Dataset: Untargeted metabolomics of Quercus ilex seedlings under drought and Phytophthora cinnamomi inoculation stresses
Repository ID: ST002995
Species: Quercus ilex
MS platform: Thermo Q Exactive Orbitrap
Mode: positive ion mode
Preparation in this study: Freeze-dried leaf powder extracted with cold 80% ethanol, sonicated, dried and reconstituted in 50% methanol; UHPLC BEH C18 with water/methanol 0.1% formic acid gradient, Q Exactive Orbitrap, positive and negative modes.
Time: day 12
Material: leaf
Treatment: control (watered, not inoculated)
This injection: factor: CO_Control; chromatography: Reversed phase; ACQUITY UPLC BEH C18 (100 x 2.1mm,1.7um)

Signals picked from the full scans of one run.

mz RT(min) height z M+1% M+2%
521.1984 6.97 1.6e7 1 28 5
469.2038 6.98 4.9e7 1 23 4
447.2216 6.99 1.5e7 1 23 4
509.8849 7.01 3.2e7 2 62 -
531.8666 7.01 2.9e7 2 63 -
520.8756 7.02 1.8e7 2 62 -
351.1410 7.02 3.7e7 1 17 3
209.1533 7.04 1.9e7 1 15 -
471.2193 7.06 1.4e7 1 23 -
543.2403 7.09 3.0e7 1 27 5
251.0853 7.15 1.9e7 2 25 -
485.1985 7.15 2.4e8 1 23 4
480.2434 7.15 8.6e7 1 24 5
619.2712 7.15 2.8e7 1 33 7
947.4072 7.16 1.4e7 1 48 15
447.2216 7.20 1.8e7 1 23 4
469.2039 7.20 9.2e7 1 23 4
311.1484 7.20 1.8e7 1 18 2
601.2458 7.21 1.6e7 1 28 6
543.2402 7.23 2.6e7 1 28 5
471.2194 7.25 2.8e7 1 24 4
193.1196 7.26 4.1e7 1 11 -
123.1165 7.26 1.6e7 1 10 -
293.1354 7.27 2.5e7 1 15 2
209.1144 7.28 1.4e8 1 10 -
187.1325 7.28 5.6e7 1 11 -
109.1010 7.28 5.1e7 1 8 -
169.1219 7.28 4.2e7 1 11 -
383.2759 7.28 1.5e7 1 21 -
543.2402 7.30 2.9e7 1 26 5
193.1196 7.39 1.7e7 1 11 -
353.1566 7.48 2.6e7 1 18 3
245.0780 7.55 1.9e7 1 13 -
537.2660 7.55 1.9e7 1 29 -
383.2760 7.58 1.9e7 1 21 2
158.1536 7.69 2.0e7 1 9 -
385.2918 7.79 4.7e7 1 22 3
244.1904 7.88 4.0e7 1 14 1
226.1798 7.88 2.7e7 1 13 1
266.1723 7.89 5.0e7 1 13 1
228.1954 7.95 1.8e7 1 14 -
282.2035 7.95 2.5e7 1 14 1
183.0801 8.08 3.5e7 1 14 1
84.9594 8.31 1.3e7 - - -
369.2970 8.55 2.9e7 1 22 3
239.1614 8.64 2.3e7 1 12 1
214.2525 8.67 1.6e7 1 15 -
367.2812 8.70 1.8e7 1 21 3
432.2376 8.74 8.3e7 1 26 4
415.2111 8.75 8.6e7 1 27 4
149.0958 8.75 4.9e7 1 11 1
851.3960 8.75 2.4e7 1 53 16
437.1928 8.75 1.7e8 1 26 4
453.1663 8.75 1.6e7 1 26 6
84.9594 8.79 1.4e7 - - -
230.2475 8.80 8.0e7 1 15 1
367.2812 8.83 1.4e7 1 22 2
296.2192 8.85 1.8e7 1 15 1
84.9594 8.89 1.3e7 - - -
299.1613 8.94 4.7e7 1 18 2
221.1168 8.94 1.9e7 1 14 -
294.2059 8.94 1.8e7 1 18 2
437.1926 8.97 2.1e7 1 26 4
84.9594 8.98 1.4e7 1 2 -
84.9594 9.01 1.5e7 - - -
304.2993 9.01 6.2e8 1 23 2
133.0343 9.06 2.2e7 - - -
84.9594 9.15 1.4e7 - - -
84.9594 9.18 1.4e7 - - -
84.9594 9.21 1.5e7 - - -
511.3386 9.26 1.6e7 1 33 6
84.9594 9.31 1.6e7 - - -
84.9594 9.33 1.6e7 - - -
301.1406 9.43 6.2e7 1 18 2
279.1586 9.43 1.5e7 1 19 2
258.2788 9.44 4.0e7 1 17 1
345.2030 9.45 2.6e7 1 20 3
335.1248 9.47 8.5e7 1 20 2
313.1429 9.47 2.7e7 1 20 2
149.0229 9.50 6.4e7 - - -
301.1405 9.51 5.5e8 1 17 2
279.1587 9.51 2.0e8 1 17 1
149.0230 9.51 1.1e8 1 8 1
579.2918 9.51 4.8e7 1 34 8
205.0856 9.51 4.0e7 1 14 -
163.0386 9.51 3.2e7 1 10 -
181.0491 9.51 2.7e7 1 10 -
84.9594 9.52 1.7e7 - - -
332.3307 9.56 9.7e7 1 24 3
317.2082 9.61 1.7e7 1 18 2
84.9594 9.63 1.6e7 - - -
320.2554 9.73 1.5e7 1 20 2
315.1926 9.74 1.7e7 1 20 2
295.1877 9.75 7.0e7 1 16 2
273.2056 9.75 1.9e7 1 15 1
84.9595 9.78 1.9e7 - - -
309.2031 9.80 2.0e7 1 17 2
248.1982 9.81 5.2e7 1 15 1
226.2162 9.81 3.3e7 1 15 1
699.3553 9.92 4.2e7 1 36 9
353.2679 9.92 1.5e7 1 25 3
358.1636 9.92 1.4e7 2 36 -
84.9594 9.94 1.7e7 - - -
360.3619 9.96 3.7e7 1 26 4
329.2082 9.96 4.6e7 1 22 2
84.9594 9.97 1.8e7 - - -
699.3551 10.02 2.9e7 1 37 9
495.3435 10.03 2.0e7 1 31 -
537.3028 10.08 1.0e8 1 30 6
353.2679 10.08 2.1e7 1 21 3
277.1373 10.08 1.5e7 2 32 -
84.9594 10.15 1.8e7 1 1 -
701.3706 10.16 1.4e7 1 35 10
537.3029 10.17 1.1e8 1 29 5
353.2680 10.17 2.1e7 1 24 2
250.2137 10.21 1.5e8 1 14 1
228.2319 10.21 1.3e8 1 15 1
352.2453 10.23 1.7e7 1 21 2
300.2294 10.24 1.1e8 1 18 2
388.3933 10.24 1.1e8 1 30 4
278.2475 10.24 4.3e7 1 19 2
84.9595 10.25 1.9e7 1 1 -
87.0803 10.28 2.5e7 - - -
149.0118 10.30 1.4e8 - - -
375.2499 10.30 2.5e7 1 22 3
539.3179 10.31 2.2e7 1 29 6
84.9594 10.32 1.9e7 - - -
352.2451 10.32 3.3e7 1 19 4
276.2293 10.33 5.1e8 1 17 1
254.2474 10.33 3.8e8 1 18 1
338.1995 10.33 2.1e7 1 19 -
529.4692 10.33 1.7e7 1 38 6
84.9594 10.35 1.9e7 - - -
264.2294 10.37 3.8e7 1 16 1
242.2474 10.37 3.4e7 1 15 1
375.2499 10.38 4.2e7 1 22 3
87.0803 10.39 3.0e7 - - -
87.0802 10.40 3.0e7 - - -
539.3179 10.40 1.7e7 1 28 6
297.2395 10.41 2.0e7 1 18 -
337.2342 10.41 1.9e7 1 19 2
264.2294 10.44 2.1e7 1 15 -
242.2473 10.44 1.5e7 1 15 -
84.9594 10.47 1.9e7 - - -
302.2449 10.48 8.6e8 1 19 2
87.0802 10.48 3.6e7 - - -
263.2365 10.48 2.3e7 1 20 -
280.2631 10.48 4.6e8 1 20 2
364.2151 10.48 2.8e7 1 19 3
318.2187 10.49 1.4e7 1 20 2
399.3073 10.50 1.9e7 1 23 3
355.2811 10.50 1.8e7 1 21 3
443.3334 10.51 1.7e7 1 24 4
290.2451 10.54 6.9e7 1 19 2
268.2631 10.54 5.0e7 1 18 2
337.2707 10.54 3.8e8 1 21 2
297.2785 10.54 1.0e8 1 19 2
481.3643 10.55 2.2e7 1 32 6
84.9594 10.56 2.0e7 - - -
87.0802 10.57 4.1e7 - - -
377.2655 10.59 2.5e7 1 24 3
278.2450 10.59 1.4e7 1 16 -
278.2450 10.65 2.5e8 1 17 1
256.2631 10.65 1.7e8 1 17 1
481.3645 10.67 6.1e7 1 34 5
87.0802 10.68 4.8e7 - - -
84.9594 10.68 2.1e7 - - -
101.0959 10.68 2.0e7 - - -
87.0802 10.70 4.8e7 - - -
304.2605 10.73 2.0e9 1 19 2
282.2787 10.73 1.5e9 1 19 2
585.5318 10.73 9.9e7 1 39 8
563.5499 10.73 8.0e7 1 39 8
366.2308 10.73 6.4e7 1 21 2
372.2477 10.73 2.0e7 1 21 3
320.2342 10.74 1.3e7 1 23 -
353.2656 10.76 3.8e7 1 20 2
270.2786 10.77 1.6e7 1 18 -
292.2606 10.78 2.5e7 1 17 2
90.9764 10.82 1.4e7 - - -
379.2811 10.83 2.3e7 1 24 3
87.0802 10.85 5.2e7 - - -
90.9764 10.87 1.5e7 - - -
84.9594 10.88 2.2e7 - - -
87.0802 10.97 6.0e7 - - -
84.9594 10.97 2.2e7 - - -
647.5685 10.97 2.2e7 1 45 9
87.0802 11.02 6.0e7 - - -
413.2657 11.04 8.5e7 1 26 4
522.5963 11.04 3.6e7 1 37 8
393.2968 11.06 2.4e7 1 23 3
84.9595 11.07 2.4e7 - - -
84.9595 11.09 2.4e7 - - -
87.0802 11.09 6.6e7 - - -
90.9764 11.11 1.8e7 - - -
84.9594 11.12 2.3e7 - - -
87.0802 11.16 6.9e7 - - -
550.6274 11.16 3.0e7 1 42 9
84.9595 11.16 2.6e7 - - -
87.0803 11.21 6.8e7 - - -
84.9595 11.21 2.7e7 - - -
84.9595 11.28 2.4e7 - - -
133.0343 11.29 5.6e7 - - -
87.0802 11.30 6.8e7 - - -
441.2967 11.30 2.8e7 1 30 4
187.0573 11.33 1.5e7 - - -
87.0802 11.36 7.0e7 - - -
84.9595 11.37 2.6e7 - - -
90.9764 11.38 2.2e7 - - -
84.9595 11.41 2.8e7 - - -
84.9595 11.46 2.7e7 - - -
90.9764 11.51 2.4e7 - - -
84.9595 11.52 2.9e7 - - -
87.0803 11.55 7.0e7 - - -
87.0803 11.59 6.7e7 - - -
84.9595 11.59 2.8e7 - - -
87.0802 11.63 6.9e7 - - -
84.9595 11.63 2.8e7 - - -
87.0803 11.64 6.8e7 - - -
133.0343 11.65 7.8e7 - - -
133.0343 11.68 8.1e7 - - -
84.9595 11.69 2.8e7 - - -
84.9595 11.80 3.0e7 - - -
133.0343 11.83 9.3e7 - - -
87.0802 11.83 7.5e7 - - -
90.9764 11.83 2.6e7 1 1 -
226.9511 11.83 1.7e7 - - -
84.9595 11.85 3.1e7 - - -
125.9860 11.88 1.4e7 - - -
84.9595 11.95 3.2e7 - - -
133.0343 11.96 9.6e7 - - -
87.0803 12.03 7.4e7 - - -
497.3958 12.06 4.9e7 1 33 5
513.3697 12.06 1.3e7 1 34 6
87.0803 12.14 7.2e7 - - -
84.9595 12.15 3.1e7 - - -
90.9765 12.18 2.6e7 - - -
133.0344 12.19 1.1e8 - - -
87.0803 12.25 6.6e7 - - -
133.0344 12.29 1.1e8 - - -
90.9765 12.32 2.8e7 - - -
87.0803 12.34 6.8e7 - - -
87.0803 12.40 6.9e7 - - -
84.9595 12.40 3.1e7 - - -
90.9765 12.42 2.7e7 1 2 -
133.0344 12.45 1.2e8 - - -
84.9595 12.46 3.4e7 - - -
84.9595 12.54 3.3e7 - - -
87.0803 12.56 5.8e7 - - -
125.9860 12.57 1.3e7 - - -
90.9765 12.60 2.6e7 - - -
87.0803 12.61 6.4e7 - - -
90.9765 12.63 2.8e7 1 1 -
84.9595 12.65 3.4e7 - - -
553.4586 12.70 8.6e7 1 38 7
84.9595 12.71 3.6e7 - - -
569.4322 12.71 2.7e7 1 37 8
84.9595 12.74 3.3e7 - - -
87.0803 12.75 7.1e7 - - -
74.0962 12.75 1.7e7 - - -
87.0803 12.81 6.5e7 - - -
90.9765 12.84 2.6e7 - - -
158.9637 12.84 2.0e7 - - -
202.1127 12.85 1.5e7 1 9 -
87.0803 12.86 6.8e7 - - -
84.9595 12.87 3.5e7 - - -
142.9478 12.88 1.9e7 - - -
133.0344 12.89 1.4e8 - - -
87.0803 12.90 6.9e7 - - -
84.9595 12.92 3.4e7 - - -
84.9595 12.94 3.7e7 - - -
201.1095 12.96 1.7e8 - - -
133.0344 12.97 1.4e8 - - -
165.0605 12.97 2.8e7 1 12 -
84.9595 12.98 5.0e7 - - -
87.0803 12.98 7.8e7 - - -
101.0081 13.00 2.0e7 - - -
155.0676 13.01 1.4e7 1 7 -
134.0351 13.02 1.8e7 - - -
133.0344 13.04 1.4e8 - - -
84.9595 13.04 7.5e7 - - -
84.9595 13.07 9.8e7 - - -
116.9857 13.08 5.6e8 1 2 1
125.9860 13.08 3.4e7 1 4 -
135.0321 13.08 2.9e7 - - -
144.9806 13.08 1.6e7 - - -
149.0119 13.08 6.1e8 1 0 1
134.9962 13.08 3.8e7 - - -
103.0065 13.08 3.1e7 - - -
150.0152 13.08 2.1e7 - - -
173.0285 13.08 1.4e7 - - -
181.0380 13.09 4.0e7 - - -
177.0067 13.09 2.3e7 1 6 -
158.0122 13.09 4.4e7 1 4 -
153.0047 13.09 1.5e7 - - -
175.9849 13.10 2.1e7 - - -
87.0803 13.11 8.8e7 - - -
84.9595 13.12 9.5e7 1 1 1
166.9846 13.13 1.8e7 - - -
120.9789 13.14 2.0e7 - - -
84.9596 13.15 8.4e7 - - -
84.9595 13.16 8.1e7 - - -
153.0699 13.16 2.2e7 1 4 -
172.9785 13.18 8.9e7 1 3 59
176.9741 13.18 3.3e7 - - -
101.0959 13.19 4.7e7 - - -
140.9522 13.19 3.1e7 - - -
142.9493 13.19 1.6e7 1 14 71
87.0803 13.19 1.0e8 1 6 -
168.9570 13.19 1.9e7 1 2 -
200.9833 13.20 4.6e7 - - -
75.0439 13.20 1.6e7 - - -
87.0803 13.23 7.3e7 - - -
216.9993 13.23 3.6e7 1 4 1
164.9842 13.23 2.6e7 1 3 -
249.0254 13.23 1.8e7 1 6 -
98.9840 13.25 6.0e7 - - -
87.0803 13.25 5.7e7 - - -
139.0544 13.29 1.3e7 1 3 -
151.0050 13.32 1.7e7 - - -
98.9840 13.32 8.7e7 1 0 -
125.0387 13.33 1.4e7 - - -
98.9840 13.35 9.0e7 - - -
118.9788 13.36 3.1e7 - - -
173.0285 13.38 3.2e7 1 4 8
196.0027 13.42 2.7e7 - - -
163.9764 13.45 6.4e7 - - -
163.9763 13.48 6.4e7 1 2 -
98.9840 13.53 7.4e7 - - -
163.9763 13.58 5.7e7 - - -
98.9840 13.59 7.4e7 - - -
163.9763 13.69 4.8e7 - - -
163.9764 13.73 4.6e7 - - -
163.9764 13.77 4.3e7 - - -
98.9840 13.88 6.5e7 - - -
163.9764 13.94 3.5e7 - - -
163.9764 13.99 3.3e7 - - -
98.9840 14.02 6.3e7 - - -
98.9840 14.20 5.8e7 - - -
163.9764 14.32 2.5e7 - - -
163.9764 14.43 2.4e7 - - -
163.9764 14.49 2.3e7 - - -
98.9840 14.53 4.7e7 - - -
163.9764 14.58 2.2e7 - - -
163.9764 14.61 2.2e7 - - -
98.9841 14.64 4.5e7 - - -
98.9840 14.74 4.1e7 - - -
163.9764 14.80 2.2e7 - - -
98.9840 14.86 4.1e7 - - -
163.9764 14.88 2.2e7 - - -
98.9840 14.90 4.4e7 - - -
